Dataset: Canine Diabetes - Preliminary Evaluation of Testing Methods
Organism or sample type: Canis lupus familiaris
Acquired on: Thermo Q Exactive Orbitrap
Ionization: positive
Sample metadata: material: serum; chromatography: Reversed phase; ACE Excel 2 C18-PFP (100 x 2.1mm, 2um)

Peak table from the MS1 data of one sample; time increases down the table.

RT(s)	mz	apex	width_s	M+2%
72	181.0082	2.3e5	3	-
72	251.0333	2.2e5	3	-
72	106.5247	1.9e5	3	-
72	153.0135	6.8e5	4	-
72	149.0812	2.9e5	2	-
72	131.0273	2.8e5	3	-
72	152.0681	2.8e5	2	-
72	91.0389	2.6e5	2	-
72	315.0180	8.9e5	3	9
72	307.1489	5.9e5	2	-
72	260.1962	2.9e5	1	-
72	236.0944	2.2e5	2	-
72	178.1182	2.1e5	2	-
72	97.9913	2.1e5	5	-
72	194.0399	2.0e5	3	-
72	85.0648	1.8e5	31	-
72	90.0550	6.4e5	3	-
72	143.0813	5.6e5	1	-
72	165.0067	4.9e5	3	-
72	124.0337	4.0e5	3	-
72	262.1277	9.7e5	1	-
72	212.1024	9.3e5	1	-
72	176.0294	9.1e5	4	-
72	244.1107	5.2e5	1	-
72	242.1604	4.2e5	2	-
72	256.0920	3.0e5	1	-
72	134.1173	2.9e5	2	-
72	275.0078	2.7e5	3	-
72	302.1202	2.4e5	1	-
72	150.0215	1.7e5	2	-
73	132.1017	7.7e5	1	-
73	156.1016	6.4e5	2	-
73	156.0765	3.7e5	2	-
73	242.9971	3.2e5	3	-
73	126.5363	3.1e5	3	-
73	225.0343	3.0e5	3	-
73	216.0175	5.5e5	4	-
73	134.0810	9.8e5	2	-
73	163.0475	2.2e5	1	-
73	149.9399	1.7e5	8	-
